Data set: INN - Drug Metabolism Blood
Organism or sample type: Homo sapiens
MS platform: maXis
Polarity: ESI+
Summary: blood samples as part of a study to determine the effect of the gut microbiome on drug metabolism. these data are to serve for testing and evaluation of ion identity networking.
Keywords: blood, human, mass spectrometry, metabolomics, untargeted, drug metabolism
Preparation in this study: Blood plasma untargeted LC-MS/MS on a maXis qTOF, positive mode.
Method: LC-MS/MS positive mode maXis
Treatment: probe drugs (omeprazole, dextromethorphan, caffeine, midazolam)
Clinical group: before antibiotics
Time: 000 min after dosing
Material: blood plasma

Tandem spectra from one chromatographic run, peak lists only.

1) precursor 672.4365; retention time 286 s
83.087	35
89.061	40
91.064	35
100.084	45
101.098	40
130.097	33
142.046	44
159.137	39
184.075	54
190.157	33
212.125	37
227.137	33
237.152	36
295.201	62
309.109	33
325.755	45
346.016	40
365.248	33
367.173	33
441.082	35
451.024	33
451.996	32
468.322	49
505.358	43
530.291	40
539.433	37
540.320	53
545.987	36
550.365	36
597.984	35
626.432	45
627.066	45
669.420	37
670.065	39
672.438	999

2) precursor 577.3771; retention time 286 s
101.097	56
103.075	42
131.108	63
147.100	47
165.106	54
173.158	72
193.133	65
197.040	54
202.996	41
208.139	50
211.130	45
251.171	49
256.162	42
279.094	47
302.690	52
324.247	47
339.274	47
339.301	59
362.229	54
381.193	52
401.265	68
427.313	41
437.152	45
489.297	73
496.259	41
498.147	49
529.085	56
529.302	49
537.298	50
539.325	54
543.155	46
548.861	46
558.321	59
575.344	64
575.392	125
577.373	999

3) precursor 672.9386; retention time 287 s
80.951	32
89.061	24
115.111	37
117.091	21
133.085	23
148.109	27
159.141	34
160.114	27
161.115	33
165.104	37
171.107	29
173.153	22
202.958	32
206.152	33
210.101	26
265.005	29
284.033	24
323.714	24
345.241	24
375.251	21
376.271	32
390.707	27
443.296	28
507.141	29
526.186	22
570.286	24
591.988	20
604.339	26
633.114	23
669.959	60
670.396	29
670.466	45
670.896	23
671.407	24
672.937	999

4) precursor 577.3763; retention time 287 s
133.086	52
228.130	61
279.234	52
281.172	48
285.185	54
289.170	48
326.299	63
352.262	72
359.909	54
363.262	47
363.312	62
372.227	54
401.260	67
403.047	56
412.722	50
419.650	54
433.232	51
440.063	47
443.098	55
464.406	48
491.276	47
496.488	62
508.350	51
533.986	55
540.193	54
543.404	48
554.284	69
555.291	50
556.849	94
557.384	69
562.142	70
574.417	54
574.888	67
575.325	59
575.414	150
577.375	999

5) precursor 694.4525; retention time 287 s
85.067	28
87.044	35
87.084	44
116.085	31
129.092	37
133.086	28
186.126	28
205.139	34
233.148	29
251.150	39
255.157	30
257.136	46
273.189	27
280.019	49
288.692	47
307.208	46
307.997	30
316.200	31
329.203	39
389.265	31
454.964	39
501.287	47
526.741	29
527.803	27
540.100	33
541.253	31
590.552	30
608.584	31
632.180	29
661.057	27
691.113	62
691.440	28
691.755	39
691.967	36
692.471	35
694.447	999

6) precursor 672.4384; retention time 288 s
87.081	28
89.060	63
103.072	29
111.080	21
131.064	36
131.109	24
133.087	29
145.127	49
148.133	24
163.137	21
184.072	26
191.128	29
205.141	30
209.127	25
216.135	30
217.181	21
252.160	20
315.176	24
318.198	23
322.252	25
332.190	21
358.271	20
445.288	23
469.262	24
478.412	33
495.317	23
496.822	28
519.311	21
551.161	22
626.185	21
635.187	39
635.338	26
669.395	21
669.950	28
670.450	52
672.434	999

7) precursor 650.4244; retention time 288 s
82.943	42
89.061	51
90.063	45
101.066	60
103.026	54
115.110	39
131.087	58
131.103	42
133.084	75
143.103	85
147.098	103
159.143	132
192.979	52
205.142	41
208.139	48
215.147	43
275.201	49
277.213	46
285.194	56
289.703	47
293.206	66
336.311	39
345.194	46
413.044	48
418.145	41
431.104	48
485.323	89
542.127	46
559.148	41
588.187	43
611.309	62
638.365	43
639.434	49
647.948	115
648.452	75
650.418	999

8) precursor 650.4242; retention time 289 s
101.067	36
101.099	25
103.075	18
131.074	26
141.049	30
147.042	23
147.103	30
148.102	18
159.137	39
177.114	19
203.023	20
211.091	21
217.228	18
219.165	33
229.062	22
235.174	32
267.187	20
275.144	20
296.711	24
315.935	20
323.125	19
365.028	20
373.044	18
373.200	24
390.226	20
423.209	22
430.390	19
490.784	24
501.263	28
564.363	20
577.390	20
647.248	19
647.400	33
647.957	27
648.427	30
650.420	999

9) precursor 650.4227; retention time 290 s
87.045	33
101.097	26
121.875	38
145.124	26
159.139	29
175.115	28
189.148	25
197.154	43
219.163	33
237.151	44
247.155	48
255.028	31
275.204	32
316.267	33
321.240	53
335.085	26
350.308	26
483.205	32
513.363	44
518.421	28
533.346	50
559.189	28
608.223	27
630.267	26
631.761	42
647.416	37
647.944	92
648.436	77
650.420	999

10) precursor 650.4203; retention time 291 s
81.071	24
115.114	29
133.086	36
160.145	23
172.111	27
183.119	23
201.139	31
261.207	23
266.181	24
282.888	46
284.823	23
291.114	25
322.247	40
335.787	25
366.256	26
371.220	31
389.305	24
392.758	27
399.108	26
429.159	23
465.368	25
476.660	32
485.317	30
489.279	23
489.363	28
534.089	45
594.181	23
604.350	24
611.340	28
616.293	29
630.440	29
643.944	23
646.745	41
647.384	30
648.429	58
650.423	999

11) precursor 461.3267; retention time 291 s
90.980	52
99.073	42
119.084	59
129.069	45
174.135	46
179.143	42
196.929	44
205.157	69
223.171	49
233.192	52
237.184	44
253.214	65
285.226	42
299.201	45
301.223	52
311.240	67
313.210	46
321.246	78
323.217	42
333.274	67
343.267	58
349.246	55
363.260	60
367.264	42
368.211	54
377.224	68
381.330	51
385.319	91
397.306	45
399.320	56
417.342	52
425.300	54
427.327	90
445.327	104
459.310	300
461.328	999

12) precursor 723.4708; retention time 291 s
89.059	39
133.089	61
138.095	53
147.103	49
151.087	86
159.140	47
175.112	40
177.115	49
229.146	39
244.180	54
263.200	39
347.169	51
355.919	40
385.233	51
386.747	43
388.115	36
395.263	48
399.232	45
424.324	36
442.224	38
443.217	38
488.322	49
517.055	40
543.173	57
545.359	38
595.846	41
621.230	51
624.303	41
635.250	36
692.471	79
695.392	39
705.111	36
708.274	43
720.998	136
721.496	39
723.468	999

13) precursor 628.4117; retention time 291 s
134.089	29
181.046	29
191.131	26
202.228	41
216.870	30
233.170	26
250.181	29
253.149	31
296.180	28
320.699	26
330.221	42
331.882	29
337.241	29
348.949	26
350.302	26
366.308	54
451.065	28
459.371	28
479.292	34
511.347	29
535.307	30
545.257	27
568.894	40
570.315	28
571.446	37
573.337	36
576.324	32
589.363	27
594.257	31
618.925	35
624.405	29
625.403	39
626.078	55
626.429	42
626.709	35
628.407	999

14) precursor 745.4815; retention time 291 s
87.044	40
168.066	44
168.109	57
173.091	40
186.077	38
191.134	42
192.133	42
202.121	47
217.179	42
279.096	80
279.226	52
295.689	64
312.151	39
326.873	63
355.158	40
365.269	52
401.389	43
447.218	51
466.272	48
481.148	37
488.349	42
507.296	38
551.458	50
556.771	44
615.140	42
667.391	35
684.162	39
685.328	55
714.942	56
725.932	48
739.112	63
742.424	52
742.495	44
743.004	40
743.781	35
745.479	999

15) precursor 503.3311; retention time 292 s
81.031	377
141.127	207
168.140	207
173.138	244
173.805	207
187.115	202
193.013	191
193.135	223
199.026	213
218.897	234
219.178	186
277.081	191
281.167	197
289.173	308
296.238	218
297.251	197
317.204	239
319.228	340
337.237	239
341.947	234
348.202	191
357.238	234
359.221	292
369.133	255
403.059	244
421.293	191
440.373	255
441.210	287
447.354	202
459.229	648
460.238	218
461.355	287
462.832	202
484.375	202
487.335	250
501.320	999

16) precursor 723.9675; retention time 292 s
89.060	81
103.074	50
145.121	41
168.050	45
189.154	42
190.151	44
199.096	55
323.881	69
324.261	49
333.078	53
348.283	56
355.286	44
376.248	42
385.238	39
411.074	42
423.211	42
431.276	44
434.997	39
449.196	41
534.335	40
553.128	41
553.681	39
606.419	40
611.117	38
668.238	42
677.519	42
681.227	71
681.306	38
683.464	40
686.435	48
693.019	41
701.378	50
720.442	42
720.975	48
721.486	309
723.970	999

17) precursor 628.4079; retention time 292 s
83.090	36
87.041	27
103.040	34
103.073	49
111.117	32
115.112	55
153.060	27
160.057	35
160.084	38
164.113	39
173.154	38
186.128	33
187.116	26
190.905	38
199.118	38
206.062	28
237.167	33
308.306	26
315.164	30
323.255	28
365.314	40
374.196	36
404.740	26
410.312	34
420.346	29
431.350	36
452.277	27
486.223	30
515.052	31
519.848	27
525.701	29
529.362	52
578.654	36
607.465	49
625.322	35
628.405	999

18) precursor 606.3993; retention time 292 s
89.056	90
101.100	42
103.073	62
119.109	52
133.078	43
139.038	40
141.091	45
148.105	61
159.142	110
161.131	43
191.140	59
215.150	57
217.104	57
237.159	47
244.173	63
249.002	45
252.153	41
268.179	40
274.173	40
281.226	43
291.090	37
291.208	41
299.144	38
444.302	40
447.321	40
485.655	48
521.036	41
523.120	37
529.216	45
541.285	37
567.234	54
577.898	58
603.310	68
603.749	45
604.706	45
606.395	999

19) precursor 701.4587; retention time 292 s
83.085	37
87.043	40
129.093	38
145.054	39
145.123	35
201.061	30
219.155	31
248.035	33
249.166	31
317.213	34
348.298	34
389.689	31
403.277	49
418.222	29
463.343	28
488.349	33
491.075	29
492.177	32
563.284	31
574.287	41
602.382	36
640.765	32
641.236	35
644.029	34
647.209	28
665.242	32
677.196	33
698.975	76
699.427	57
701.456	999

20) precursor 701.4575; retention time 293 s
103.073	46
115.110	54
133.084	133
147.101	38
152.081	36
159.139	70
164.112	42
165.100	46
177.113	43
178.110	52
186.131	39
217.140	37
256.179	64
266.184	75
321.239	42
326.226	43
343.211	39
362.024	37
433.243	39
477.317	37
545.249	38
563.748	46
567.351	38
621.109	42
638.446	38
639.690	40
644.020	37
658.289	40
675.526	43
688.086	49
690.478	43
698.450	48
698.963	48
699.471	53
699.945	37
701.452	999

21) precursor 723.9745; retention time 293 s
85.063	37
90.063	51
133.089	43
147.134	35
159.138	36
161.119	34
164.111	47
187.117	40
191.126	39
237.170	46
261.202	34
297.170	53
329.830	48
332.060	33
336.955	44
361.189	38
366.193	37
381.179	33
411.244	33
425.207	35
429.491	34
432.113	42
465.181	35
538.695	35
540.214	33
547.311	43
549.330	43
573.239	35
590.371	35
675.077	33
696.484	38
720.991	79
721.237	37
721.498	47
722.451	81
723.968	999

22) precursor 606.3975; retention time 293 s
85.067	33
87.043	35
87.078	44
89.058	36
137.133	45
165.090	37
169.116	45
182.049	35
189.155	39
194.109	48
208.140	62
221.071	45
231.096	38
272.975	35
277.215	35
295.917	43
302.193	45
382.322	39
385.022	35
403.746	42
432.114	35
464.319	35
468.925	45
469.094	37
473.309	38
499.267	46
505.136	35
536.183	37
546.241	38
563.090	41
564.306	49
565.304	68
587.302	43
603.052	35
604.424	39
606.396	999

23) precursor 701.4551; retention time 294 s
87.046	29
101.095	29
103.075	31
129.090	29
133.076	30
135.976	30
147.102	74
159.139	74
160.142	36
173.155	28
182.129	29
183.116	28
194.133	56
209.002	30
230.135	32
240.168	29
259.169	30
263.185	34
266.158	30
283.182	43
303.195	30
307.221	29
307.253	42
310.201	32
329.216	34
366.957	28
433.237	32
513.352	30
516.308	33
530.563	28
559.200	33
585.257	28
664.427	32
677.606	38
689.031	30
701.455	999

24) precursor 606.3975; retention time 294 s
93.076	34
131.115	36
147.100	39
171.099	37
176.108	35
237.163	28
249.167	30
279.215	35
295.136	54
319.196	33
332.725	29
337.720	28
345.157	29
403.263	28
416.253	30
417.330	31
436.218	38
500.146	29
503.095	48
541.424	46
564.335	29
567.303	32
569.268	32
582.716	33
583.388	41
586.284	37
587.235	50
590.458	37
599.107	31
603.348	50
603.422	38
603.874	37
603.920	64
604.324	29
604.420	60
606.392	999

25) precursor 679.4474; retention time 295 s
89.060	126
103.075	34
104.079	27
115.078	67
133.085	37
151.085	41
159.139	82
161.120	32
165.126	31
176.974	37
183.133	42
187.115	52
202.123	37
204.088	32
212.152	40
215.141	33
217.168	32
230.148	40
231.067	30
237.161	35
275.187	30
296.691	33
307.211	31
382.156	32
393.314	32
398.151	35
421.781	37
469.193	27
497.012	33
554.353	38
566.066	27
636.383	29
661.450	44
676.922	37
677.463	99
679.441	999

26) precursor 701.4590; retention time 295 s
104.063	23
111.087	28
115.114	24
145.124	40
147.111	29
159.136	28
167.107	26
177.105	25
193.137	27
204.187	26
231.090	23
236.047	36
248.120	23
327.268	25
354.234	32
367.235	26
373.251	46
387.238	29
402.009	29
421.137	25
448.272	27
460.199	32
482.303	23
531.349	23
531.865	32
532.161	29
564.344	28
586.863	25
624.443	31
638.652	26
643.995	32
677.165	25
686.478	23
698.970	40
699.477	128
701.455	999

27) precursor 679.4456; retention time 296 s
89.058	45
102.101	23
104.074	21
115.113	36
125.090	22
129.093	27
133.087	30
159.137	21
189.164	23
192.910	23
317.717	29
321.239	24
340.697	32
369.748	25
401.184	23
419.190	23
434.292	22
470.137	34
482.285	27
501.380	32
506.290	27
507.978	27
511.168	22
551.124	22
557.622	22
559.691	23
618.042	24
631.729	27
641.531	22
655.719	24
676.275	28
676.973	27
677.184	25
677.333	26
677.479	36
679.441	999

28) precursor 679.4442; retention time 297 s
80.948	20
89.061	41
101.096	23
117.072	29
121.087	29
145.128	42
172.113	33
187.006	29
193.130	25
204.087	23
204.131	31
231.175	28
237.162	40
287.688	23
301.082	30
335.212	25
358.158	22
382.199	28
388.071	29
411.221	29
446.871	23
463.070	21
503.319	24
515.306	32
533.347	22
541.045	21
563.123	25
569.253	25
576.259	21
580.330	30
675.758	23
676.960	23
677.378	28
677.450	22
677.500	29
679.441	999

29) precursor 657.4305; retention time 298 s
82.073	37
131.071	46
142.085	37
177.118	30
191.128	34
208.125	32
213.119	33
222.151	46
239.137	34
247.997	37
263.067	35
271.017	37
296.194	35
351.160	31
480.019	45
487.328	57
487.376	32
515.380	33
529.128	29
536.351	46
567.210	38
574.382	29
579.428	47
594.282	34
616.165	40
639.911	34
654.154	33
654.349	31
654.462	45
654.925	37
654.960	50
655.373	37
655.425	87
655.471	114
655.772	55
657.427	999

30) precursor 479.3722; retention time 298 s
107.085	76
116.076	76
133.107	112
158.104	62
175.145	70
183.940	57
190.121	55
247.168	70
247.208	87
249.193	73
277.220	76
339.248	114
341.312	55
363.208	85
363.265	65
371.332	57
377.347	63
379.164	73
395.336	62
400.348	76
405.337	58
406.294	66
409.269	55
413.310	63
417.335	112
427.313	100
432.340	60
441.360	57
443.359	81
444.376	95
462.276	63
464.373	65
476.341	174
477.328	330
477.354	332
479.372	999

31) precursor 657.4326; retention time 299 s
101.097	62
103.077	40
131.108	48
159.137	37
161.116	43
167.100	37
179.116	32
190.132	35
203.174	51
212.925	51
222.158	44
238.158	40
245.089	40
259.164	40
289.934	42
303.162	32
315.226	39
366.295	38
376.200	35
430.767	41
438.245	35
485.326	32
487.297	50
487.345	55
490.312	35
491.037	33
535.334	35
580.891	44
594.459	35
601.190	44
633.185	65
636.072	33
637.369	39
655.407	61
655.932	49
657.423	999

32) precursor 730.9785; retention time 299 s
87.047	47
101.060	71
133.080	55
159.140	135
177.118	45
193.131	40
199.092	48
202.132	75
205.144	65
217.144	56
222.154	52
241.187	71
245.224	43
331.094	40
336.740	42
340.163	51
356.265	42
382.007	46
417.036	40
418.308	41
445.026	45
461.349	41
489.158	46
489.369	45
512.241	45
533.350	54
585.275	42
618.285	61
640.203	43
687.210	64
711.195	43
715.436	42
728.964	50
729.139	46
729.458	97
730.977	999

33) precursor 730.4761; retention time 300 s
101.095	37
133.084	29
147.101	37
165.097	27
172.107	35
189.166	38
203.166	38
217.047	38
222.160	58
244.168	51
279.250	31
302.127	28
305.242	29
319.248	26
321.248	27
328.285	27
340.181	35
371.165	25
391.311	32
437.211	28
535.343	29
549.312	33
564.378	25
578.035	42
618.954	27
637.440	29
654.573	29
668.384	28
708.438	34
713.375	27
728.003	27
728.501	28
728.918	27
730.476	999

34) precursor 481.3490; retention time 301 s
207.104	17
225.045	18
247.244	17
259.212	16
259.241	20
274.203	18
277.219	42
279.234	30
281.248	20
289.272	17
291.231	51
299.215	16
299.260	27
307.265	40
317.269	20
321.235	15
331.262	17
339.253	228
340.263	43
411.332	41
415.358	24
424.357	15
427.474	21
429.345	26
431.352	66
433.354	22
439.322	18
446.351	16
447.338	30
449.380	27
465.364	53
467.373	24
478.330	26
479.330	114
479.374	149
481.352	999

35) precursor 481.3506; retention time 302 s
91.899	13
109.103	12
149.138	12
151.111	12
161.136	17
175.153	11
181.124	12
185.102	12
240.117	11
263.155	12
263.242	12
277.216	27
285.245	11
289.217	11
299.253	14
321.236	17
323.251	11
329.249	10
337.243	22
339.251	120
340.254	30
347.293	14
377.336	14
383.290	14
403.358	17
413.340	18
414.351	10
422.395	11
423.354	15
429.333	15
431.361	20
447.355	23
449.356	15
467.374	34
479.336	148
481.352	999

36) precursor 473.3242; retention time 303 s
81.069	37
127.079	50
145.100	32
167.092	30
174.125	27
181.158	30
187.148	26
191.148	28
194.089	29
199.109	29
205.081	27
235.180	29
276.226	30
281.247	43
303.215	27
308.248	27
310.311	32
317.254	34
322.273	27
361.286	44
363.272	28
397.345	30
417.343	27
432.215	37
434.382	35
435.347	56
437.275	37
438.860	26
439.359	46
441.351	35
453.331	26
454.289	39
457.365	48
471.249	38
471.312	162
473.325	999

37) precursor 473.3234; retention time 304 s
121.087	43
121.096	49
129.075	39
134.987	41
149.094	41
189.112	38
190.170	39
217.196	45
230.146	43
233.164	48
273.120	42
279.160	44
281.246	49
282.259	39
299.271	42
319.258	68
335.195	46
339.237	40
365.266	42
379.364	39
392.362	98
404.979	40
406.213	52
406.388	46
415.356	45
429.376	77
434.373	62
435.395	41
437.337	55
440.367	52
446.336	43
453.329	39
457.387	62
471.264	142
471.319	273
473.324	999

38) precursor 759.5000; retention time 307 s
133.105	62
159.143	63
171.118	47
200.120	62
212.153	65
214.138	50
243.060	55
244.167	77
275.233	55
306.931	62
317.152	40
367.995	49
415.274	71
480.360	49
489.345	58
497.238	46
514.574	49
528.048	59
559.332	41
569.474	43
593.327	47
595.383	43
612.828	43
624.398	41
680.429	56
686.917	43
706.496	55
707.361	44
714.641	49
757.034	96
757.825	66
759.497	999

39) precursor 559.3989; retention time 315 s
155.110	19
263.237	38
289.174	16
335.227	21
337.230	27
339.252	90
499.273	17
527.405	18
541.299	20
541.392	23
556.373	32
557.383	798
559.398	999

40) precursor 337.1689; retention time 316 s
107.970	36
139.009	33
143.007	41
153.992	46
165.022	54
167.012	36
168.042	71
171.003	91
181.032	42
182.995	57
183.035	57
185.012	204
188.028	40
189.008	119
190.010	38
199.002	67
199.028	183
201.002	55
207.067	37
211.029	97
213.021	32
225.045	49
226.051	78
227.041	112
236.090	33
239.061	139
239.092	34
243.054	100
247.052	32
251.053	38
251.135	34
271.062	35
291.272	32
328.122	36
335.157	130
337.169	999
